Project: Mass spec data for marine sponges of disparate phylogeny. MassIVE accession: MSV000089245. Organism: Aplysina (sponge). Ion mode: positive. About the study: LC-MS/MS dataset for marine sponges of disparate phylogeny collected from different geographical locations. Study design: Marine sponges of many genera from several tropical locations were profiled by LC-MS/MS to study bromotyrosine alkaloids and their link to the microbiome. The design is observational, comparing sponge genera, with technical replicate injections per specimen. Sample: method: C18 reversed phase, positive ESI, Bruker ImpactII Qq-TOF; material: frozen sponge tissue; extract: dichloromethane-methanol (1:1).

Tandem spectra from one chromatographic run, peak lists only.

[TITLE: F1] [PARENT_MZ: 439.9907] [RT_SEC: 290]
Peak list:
102.0554 = 211; 117.0786 = 53; 217.0499 = 29; 294.9662 = 56; 375.8824 = 30; 393.9112 = 30; 421.8880 = 62; 437.2358 = 40
437.9550 = 45; 437.9912 = 485; 439.9891 = 1000
$$$$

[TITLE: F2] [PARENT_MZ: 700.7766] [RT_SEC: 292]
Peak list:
240.9734 = 91; 241.9643 = 48; 242.9715 = 84; 359.8840 = 419; 360.8864 = 49; 361.8822 = 1000; 362.8860 = 105; 363.8800 = 456
364.8845 = 46
$$$$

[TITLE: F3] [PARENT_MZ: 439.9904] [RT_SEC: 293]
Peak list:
102.0555 = 171; 117.0793 = 39; 270.9795 = 20; 308.8930 = 22; 437.9907 = 463; 439.9887 = 1000
$$$$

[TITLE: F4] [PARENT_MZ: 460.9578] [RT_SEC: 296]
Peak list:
72.0817 = 149; 110.0726 = 44; 138.0671 = 58; 278.8830 = 81; 294.8790 = 53; 309.9253 = 62; 379.0015 = 432; 380.0058 = 86
380.9996 = 1000; 382.0027 = 139; 382.9973 = 468
$$$$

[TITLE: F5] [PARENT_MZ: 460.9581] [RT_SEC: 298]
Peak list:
72.0816 = 141; 110.0717 = 53; 276.8867 = 47; 278.8841 = 113; 309.9272 = 58; 379.0020 = 430; 380.0050 = 93; 380.9998 = 1000
382.0029 = 128; 382.9977 = 427
$$$$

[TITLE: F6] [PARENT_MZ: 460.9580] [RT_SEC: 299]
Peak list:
72.0816 = 113; 278.8837 = 83; 309.9265 = 61; 379.0012 = 416; 380.0051 = 83; 380.9995 = 1000; 382.0033 = 120; 382.9978 = 439
$$$$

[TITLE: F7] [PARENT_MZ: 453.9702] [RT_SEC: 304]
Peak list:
102.0555 = 161; 117.0789 = 34; 130.0863 = 27; 158.0803 = 27; 276.8846 = 24; 379.0016 = 230; 451.9701 = 411; 453.9683 = 1000
$$$$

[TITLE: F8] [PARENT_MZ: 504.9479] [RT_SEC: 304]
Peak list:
72.0816 = 137; 122.0726 = 41; 124.0867 = 49; 181.1079 = 137; 205.1333 = 155; 226.9889 = 46; 294.8781 = 59; 335.9409 = 49
365.9525 = 53; 378.9473 = 42; 378.9854 = 46; 422.9922 = 461; 423.9947 = 72; 424.9896 = 1000; 425.9918 = 148; 426.9878 = 458
427.9914 = 74; 504.9468 = 51
$$$$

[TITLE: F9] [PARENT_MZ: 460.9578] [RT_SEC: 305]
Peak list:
72.0815 = 224; 224.9913 = 41; 276.8858 = 49; 278.8839 = 111; 280.8814 = 47; 309.9258 = 77; 379.0010 = 421; 380.0042 = 75
380.9988 = 1000; 382.0020 = 141; 382.9970 = 445; 384.0001 = 40
$$$$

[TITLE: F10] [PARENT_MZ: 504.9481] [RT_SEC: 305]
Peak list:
72.0816 = 128; 165.0776 = 42; 181.1085 = 92; 205.1339 = 132; 307.9111 = 45; 365.9529 = 49; 378.9822 = 43; 422.9918 = 508
423.9949 = 95; 424.9894 = 1000; 425.9925 = 154; 426.9875 = 506; 427.9905 = 61; 504.9483 = 40
$$$$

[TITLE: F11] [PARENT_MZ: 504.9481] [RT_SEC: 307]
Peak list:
72.0815 = 195; 181.1087 = 88; 205.1344 = 167; 224.9919 = 41; 226.9885 = 45; 307.9109 = 52; 365.9533 = 61; 378.9854 = 40
422.9913 = 532; 423.9957 = 80; 424.9896 = 1000; 425.9933 = 152; 426.9880 = 472; 427.9900 = 52; 504.9466 = 45
$$$$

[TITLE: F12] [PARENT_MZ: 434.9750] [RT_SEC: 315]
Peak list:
102.0559 = 129; 117.0785 = 35; 278.8853 = 25; 432.0731 = 31; 432.9759 = 428; 434.9738 = 1000
$$$$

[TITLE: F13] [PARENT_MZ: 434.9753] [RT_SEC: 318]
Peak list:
102.0552 = 181; 115.0871 = 57; 276.8881 = 55; 278.8843 = 49; 432.9757 = 493; 434.9738 = 1000
$$$$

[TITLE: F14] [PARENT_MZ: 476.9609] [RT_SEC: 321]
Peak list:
95.0609 = 1000; 96.0643 = 59; 112.0874 = 315; 138.0665 = 487; 165.0773 = 95; 292.8811 = 69; 294.8790 = 145; 296.8768 = 68
458.9491 = 56; 474.9612 = 189; 476.9594 = 441
$$$$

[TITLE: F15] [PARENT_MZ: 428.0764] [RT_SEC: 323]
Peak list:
80.0504 = 43; 95.0610 = 41; 122.0719 = 1000; 123.0747 = 77; 124.0514 = 57; 165.0772 = 41; 294.8796 = 50; 394.0510 = 106
396.0502 = 132; 426.0775 = 46
$$$$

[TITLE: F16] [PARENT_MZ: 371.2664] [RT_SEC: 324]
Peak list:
81.0707 = 55; 84.0814 = 78; 95.0867 = 62; 98.0356 = 60; 100.0514 = 51; 116.0460 = 230; 120.0815 = 36; 122.0718 = 32
123.1174 = 97; 126.1031 = 45; 144.1138 = 102; 148.0881 = 45; 163.0866 = 34; 172.1092 = 32; 180.0838 = 33; 189.0872 = 62
189.1354 = 131; 205.1085 = 51; 207.1237 = 30; 219.1244 = 214; 240.9727 = 37; 275.1146 = 55; 292.8817 = 196; 294.8791 = 187
296.8770 = 83; 359.1595 = 37; 369.2506 = 462; 371.2660 = 1000
$$$$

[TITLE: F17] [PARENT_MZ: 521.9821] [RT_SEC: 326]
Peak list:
80.0502 = 119; 110.0719 = 168; 122.0717 = 1000; 123.0748 = 75; 138.0666 = 44; 183.0880 = 64; 501.9720 = 123; 503.9713 = 252
504.9731 = 56; 505.9698 = 105; 519.9849 = 42; 521.9818 = 82
$$$$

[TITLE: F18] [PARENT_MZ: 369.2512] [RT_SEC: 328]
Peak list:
71.0503 = 38; 81.0710 = 31; 84.0819 = 77; 86.0361 = 29; 95.0865 = 42; 98.0359 = 33; 100.0518 = 68; 110.0721 = 31
111.0811 = 34; 116.0464 = 115; 122.0721 = 37; 123.1182 = 30; 126.1037 = 37; 130.0693 = 32; 134.0724 = 30; 138.0673 = 30
144.1140 = 71; 172.1091 = 30; 182.0806 = 39; 189.1364 = 91; 205.1095 = 153; 292.8817 = 80; 294.8801 = 213; 296.8791 = 97
345.1442 = 37; 369.2518 = 1000
$$$$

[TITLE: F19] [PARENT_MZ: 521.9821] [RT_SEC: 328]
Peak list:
80.0506 = 97; 110.0721 = 141; 122.0721 = 1000; 123.0753 = 59; 183.0892 = 66; 501.9743 = 125; 503.9727 = 253; 504.9743 = 60
505.9714 = 120; 519.9830 = 49; 521.9831 = 65
$$$$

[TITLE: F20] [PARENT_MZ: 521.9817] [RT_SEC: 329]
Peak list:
80.0505 = 119; 110.0722 = 168; 122.0723 = 1000; 123.0754 = 89; 138.0670 = 87; 183.0887 = 44; 501.9753 = 131; 503.9729 = 259
504.9736 = 62; 505.9713 = 136; 519.9845 = 40; 521.9826 = 76
$$$$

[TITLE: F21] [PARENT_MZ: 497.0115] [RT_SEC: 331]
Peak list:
98.0613 = 50; 102.0557 = 136; 110.0726 = 33; 116.0712 = 30; 117.0799 = 27; 122.0727 = 31; 157.1087 = 36; 171.1251 = 57
294.8806 = 66; 462.9875 = 36; 464.9866 = 68; 466.9853 = 40; 494.0081 = 56; 495.0154 = 423; 497.0119 = 1000
$$$$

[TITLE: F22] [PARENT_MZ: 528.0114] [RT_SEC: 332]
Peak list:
115.0876 = 44; 116.0826 = 42; 122.0719 = 59; 130.0978 = 52; 169.1099 = 63; 187.1196 = 210; 230.1254 = 83; 294.8807 = 136
296.8791 = 46; 319.8752 = 45; 525.0171 = 59; 525.0512 = 46; 526.0141 = 1000; 528.0121 = 500
$$$$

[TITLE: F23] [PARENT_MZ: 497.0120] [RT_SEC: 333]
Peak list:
88.0400 = 21; 98.0614 = 21; 102.0557 = 129; 110.0720 = 33; 116.0717 = 22; 117.0787 = 44; 130.0871 = 20; 171.1245 = 38
294.8812 = 19; 436.9543 = 21; 462.9870 = 44; 464.9860 = 67; 466.9835 = 39; 494.0058 = 30; 495.0142 = 432; 497.0122 = 1000
$$$$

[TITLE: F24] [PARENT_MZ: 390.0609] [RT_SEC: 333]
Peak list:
74.0723 = 34; 95.0610 = 37; 98.0602 = 120; 157.1088 = 78; 190.9346 = 105; 192.9322 = 95; 245.9594 = 37; 257.9401 = 64
259.9393 = 75; 274.9679 = 34; 275.9509 = 97; 276.9641 = 52; 277.9488 = 98; 286.9669 = 103; 288.9649 = 108; 292.8818 = 117
294.8798 = 122; 296.8784 = 63; 329.0146 = 136; 330.0218 = 39; 331.0125 = 195; 371.0384 = 43; 373.0337 = 42; 388.0626 = 788
390.0605 = 1000
$$$$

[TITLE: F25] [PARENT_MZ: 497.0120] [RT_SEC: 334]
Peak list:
102.0555 = 149; 110.0718 = 35; 116.0712 = 20; 117.0788 = 48; 171.1246 = 28; 462.9865 = 35; 464.9852 = 72; 466.9831 = 39
495.0131 = 450; 497.0109 = 1000
$$$$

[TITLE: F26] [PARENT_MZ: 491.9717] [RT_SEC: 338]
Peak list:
102.0554 = 213; 110.0716 = 1000; 111.0750 = 52; 116.0713 = 43; 117.0786 = 67; 122.0718 = 65; 138.0667 = 52; 153.0778 = 74
294.8788 = 40; 414.0779 = 73; 462.9856 = 150; 464.9841 = 79; 489.9737 = 142; 491.9700 = 335
$$$$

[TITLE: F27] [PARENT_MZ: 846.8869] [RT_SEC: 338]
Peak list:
408.9759 = 434; 409.9788 = 71; 410.9737 = 1000; 411.9770 = 140; 412.9721 = 383; 413.9745 = 44
$$$$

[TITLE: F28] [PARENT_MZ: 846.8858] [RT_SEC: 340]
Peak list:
408.9763 = 435; 409.9790 = 82; 410.9747 = 1000; 411.9776 = 133; 412.9729 = 398; 413.9758 = 49
$$$$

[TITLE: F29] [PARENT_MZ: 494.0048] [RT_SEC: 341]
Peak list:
72.0819 = 88; 87.0798 = 64; 88.0403 = 68; 97.0770 = 75; 98.0610 = 440; 102.0558 = 275; 110.0721 = 491; 114.1034 = 78
115.0871 = 80; 116.0717 = 79; 117.0792 = 171; 130.0870 = 82; 131.1302 = 75; 157.1091 = 457; 200.1152 = 138; 292.8828 = 96
294.8804 = 196; 347.9068 = 56; 355.0314 = 109; 357.0287 = 69; 414.0791 = 142; 416.0775 = 81; 462.9880 = 444; 463.9921 = 83
464.9863 = 674; 466.9856 = 100; 491.9709 = 165; 494.0049 = 1000
$$$$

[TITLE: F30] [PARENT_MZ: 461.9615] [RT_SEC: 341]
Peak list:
110.0721 = 1000; 111.0748 = 68; 153.0778 = 66; 459.9637 = 171; 461.9615 = 438
$$$$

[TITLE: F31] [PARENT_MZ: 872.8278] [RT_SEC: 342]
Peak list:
171.0686 = 48; 224.9984 = 42; 250.9953 = 61; 252.9930 = 62; 289.8821 = 41; 291.8810 = 104; 293.8931 = 45; 303.9170 = 62
312.0117 = 49; 314.0097 = 46; 317.9136 = 98; 319.9121 = 211; 321.9100 = 73; 329.9138 = 83; 331.9120 = 156; 333.9092 = 67
390.9305 = 425; 391.9341 = 67; 392.9284 = 1000; 393.9323 = 117; 394.9265 = 383; 395.9303 = 42; 434.9203 = 388; 435.9232 = 69
436.9183 = 926; 437.9219 = 113; 438.9165 = 359; 439.9208 = 45
$$$$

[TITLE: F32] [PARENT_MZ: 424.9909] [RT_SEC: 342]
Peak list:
72.0820 = 123; 122.0721 = 68; 292.8822 = 35; 294.8808 = 43; 410.9755 = 41; 422.9930 = 453; 424.9907 = 1000
$$$$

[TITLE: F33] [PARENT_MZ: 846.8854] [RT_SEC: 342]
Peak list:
116.0716 = 120; 408.9770 = 464; 409.9807 = 74; 410.9753 = 1000; 411.9787 = 145; 412.9735 = 419; 413.9776 = 47
$$$$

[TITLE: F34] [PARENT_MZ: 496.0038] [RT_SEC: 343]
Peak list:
72.0817 = 72; 73.0654 = 28; 86.0725 = 25; 87.0801 = 46; 97.0772 = 54; 98.0609 = 315; 100.0881 = 41; 102.0560 = 121
110.0722 = 34; 114.1038 = 59; 115.0875 = 67; 117.0793 = 37; 131.1301 = 42; 140.0824 = 25; 157.1093 = 444; 158.1122 = 27
200.1157 = 97; 278.8852 = 29; 292.8822 = 64; 294.8806 = 123; 296.8787 = 58; 319.8755 = 34; 414.0798 = 50; 416.0773 = 51
462.9889 = 32; 464.9874 = 60; 494.0054 = 443; 496.0043 = 1000
$$$$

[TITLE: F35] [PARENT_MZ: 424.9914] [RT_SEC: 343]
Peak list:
72.0818 = 106; 122.0724 = 31; 224.9926 = 19; 226.9915 = 22; 292.8820 = 23; 294.8801 = 54; 296.8784 = 27; 307.9124 = 17
410.9767 = 17; 422.9938 = 419; 424.9916 = 1000
$$$$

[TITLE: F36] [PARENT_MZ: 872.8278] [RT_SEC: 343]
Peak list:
171.0688 = 49; 224.9994 = 43; 250.9948 = 67; 252.9930 = 49; 291.8808 = 91; 303.9169 = 61; 312.0123 = 51; 314.0097 = 57
317.9143 = 83; 319.9125 = 183; 321.9102 = 68; 329.9137 = 72; 331.9118 = 176; 333.9101 = 76; 390.9310 = 462; 391.9352 = 67
392.9289 = 1000; 393.9321 = 122; 394.9269 = 411; 395.9290 = 53; 434.9211 = 406; 435.9244 = 65; 436.9189 = 975; 437.9221 = 120
438.9168 = 380; 439.9213 = 52
$$$$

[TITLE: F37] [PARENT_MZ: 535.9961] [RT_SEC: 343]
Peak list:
80.0505 = 90; 98.0610 = 74; 110.0726 = 132; 113.0716 = 137; 122.0720 = 1000; 123.0754 = 88; 124.0516 = 180; 124.0878 = 48
126.0665 = 57; 136.0879 = 111; 138.0667 = 54; 152.0829 = 479; 153.0865 = 51; 154.0989 = 51; 157.1095 = 82; 169.1098 = 51
179.0949 = 48; 195.0887 = 281; 197.1044 = 502; 222.0988 = 75; 278.8855 = 56; 294.8807 = 77; 501.9736 = 136; 503.9724 = 315
504.9738 = 54; 505.9716 = 134; 533.9882 = 220; 535.9960 = 228
$$$$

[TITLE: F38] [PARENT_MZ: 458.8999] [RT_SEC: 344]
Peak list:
110.0723 = 1000; 456.0036 = 55; 456.9026 = 43; 458.9017 = 119
$$$$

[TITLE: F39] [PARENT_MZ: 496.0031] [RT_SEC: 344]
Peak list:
70.0669 = 22; 72.0823 = 67; 73.0658 = 31; 86.0730 = 27; 87.0807 = 50; 97.0777 = 58; 98.0618 = 302; 100.0890 = 40
102.0569 = 26; 114.1045 = 57; 115.0885 = 63; 131.1311 = 47; 140.0839 = 27; 157.1105 = 470; 158.1132 = 29; 184.1216 = 29
200.1167 = 103; 278.8863 = 22; 280.8667 = 24; 292.8846 = 70; 294.8827 = 125; 296.8807 = 53; 319.8791 = 31; 332.8633 = 22
414.0828 = 34; 416.0806 = 36; 494.0094 = 457; 496.0076 = 1000
$$$$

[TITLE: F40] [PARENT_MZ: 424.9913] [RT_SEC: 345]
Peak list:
72.0825 = 92; 88.0407 = 41; 116.0722 = 63; 122.0736 = 18; 278.8865 = 20; 292.8852 = 37; 294.8826 = 68; 296.8806 = 30
307.9157 = 22; 422.9973 = 429; 424.9950 = 1000
$$$$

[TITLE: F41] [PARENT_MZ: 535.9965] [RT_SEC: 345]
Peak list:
80.0511 = 87; 110.0731 = 149; 122.0730 = 1000; 123.0760 = 61; 124.0525 = 101; 152.0840 = 147; 157.1107 = 42; 195.0901 = 91
197.1054 = 72; 501.9786 = 164; 503.9763 = 333; 504.9793 = 68; 505.9739 = 149; 533.9927 = 68; 535.9985 = 74
$$$$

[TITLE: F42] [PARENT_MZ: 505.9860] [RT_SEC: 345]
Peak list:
96.0578 = 245; 97.0648 = 104; 110.0730 = 247; 122.0731 = 243; 124.0523 = 110; 124.0888 = 1000; 125.0922 = 55; 141.1150 = 125
157.1097 = 46; 167.0949 = 433; 168.0977 = 45; 181.1099 = 48; 194.1054 = 49; 276.8893 = 52; 292.8845 = 161; 294.8825 = 116
424.0660 = 141; 426.0646 = 159; 487.9833 = 50; 503.9929 = 305; 505.9914 = 754
$$$$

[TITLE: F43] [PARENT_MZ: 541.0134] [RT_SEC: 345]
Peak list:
80.0507 = 101; 97.0788 = 44; 98.0617 = 203; 110.0732 = 140; 115.0885 = 85; 122.0731 = 1000; 123.0760 = 128; 124.0523 = 320
157.1106 = 623; 197.1068 = 42; 320.8617 = 43; 505.9747 = 504; 506.9774 = 166; 537.9993 = 75; 539.0196 = 279; 541.0181 = 609
$$$$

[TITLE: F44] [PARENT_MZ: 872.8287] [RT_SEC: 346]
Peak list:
171.0702 = 57; 225.0002 = 48; 250.9966 = 65; 252.9957 = 62; 289.8849 = 55; 291.8838 = 105; 293.8928 = 53; 303.9197 = 44
312.0156 = 61; 314.0125 = 65; 317.9163 = 93; 319.9146 = 195; 321.9120 = 75; 329.9165 = 81; 331.9147 = 186; 333.9130 = 57
390.9336 = 484; 391.9369 = 77; 392.9324 = 1000; 393.9351 = 132; 394.9304 = 406; 395.9353 = 50; 434.9239 = 393; 435.9269 = 59
436.9224 = 961; 437.9265 = 142; 438.9210 = 357
$$$$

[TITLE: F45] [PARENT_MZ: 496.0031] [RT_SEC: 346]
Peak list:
72.0830 = 91; 87.0816 = 67; 97.0788 = 96; 98.0627 = 569; 100.0897 = 51; 114.1056 = 73; 115.0896 = 134; 131.1325 = 55
140.0853 = 40; 157.1118 = 1000; 158.1141 = 66; 200.1186 = 134; 227.9482 = 41; 278.8726 = 49; 280.8699 = 79; 292.8871 = 79
294.8853 = 179; 296.8832 = 78; 319.8815 = 42; 494.0134 = 535
$$$$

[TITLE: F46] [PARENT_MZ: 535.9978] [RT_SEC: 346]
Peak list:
80.0519 = 95; 110.0739 = 132; 122.0741 = 1000; 123.0772 = 68; 124.0536 = 45; 152.0855 = 83; 501.9829 = 172; 503.9805 = 338
504.9837 = 63; 505.9788 = 162; 536.0041 = 47
$$$$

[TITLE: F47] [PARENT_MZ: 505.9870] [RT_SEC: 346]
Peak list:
96.0582 = 237; 97.0659 = 112; 110.0741 = 260; 122.0739 = 208; 124.0535 = 55; 124.0898 = 1000; 125.0933 = 57; 141.1172 = 116
167.0963 = 469; 168.0993 = 45; 194.1080 = 47; 210.1035 = 43; 292.8868 = 88; 294.8854 = 78; 424.0702 = 59; 426.0702 = 48
503.9979 = 350
$$$$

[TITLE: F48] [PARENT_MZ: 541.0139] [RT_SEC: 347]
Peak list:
80.0519 = 123; 98.0627 = 106; 110.0738 = 177; 122.0742 = 1000; 123.0771 = 137; 124.0535 = 189; 157.1117 = 240; 505.9785 = 544
506.9813 = 171; 538.0050 = 77; 539.0233 = 93
$$$$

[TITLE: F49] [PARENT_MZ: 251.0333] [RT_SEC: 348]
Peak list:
103.0565 = 195; 115.0565 = 162; 117.0727 = 234; 118.0443 = 96; 126.0596 = 166; 141.0773 = 1000; 148.1150 = 184; 188.0487 = 227
189.0476 = 214; 224.0868 = 96; 228.0104 = 141; 229.0097 = 291; 230.0079 = 136; 236.0877 = 97
$$$$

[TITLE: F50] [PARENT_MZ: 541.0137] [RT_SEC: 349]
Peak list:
80.0518 = 111; 98.0623 = 41; 110.0741 = 139; 122.0740 = 1000; 123.0769 = 141; 124.0535 = 125; 157.1116 = 75; 505.9786 = 534
506.9813 = 192; 538.0052 = 47; 539.0200 = 40
$$$$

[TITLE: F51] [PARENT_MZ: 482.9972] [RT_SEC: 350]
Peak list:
84.0835 = 1000; 85.0871 = 61; 102.0581 = 43; 130.0901 = 48; 417.9748 = 99; 419.9731 = 150; 421.9702 = 65; 437.0004 = 43
481.0087 = 285
$$$$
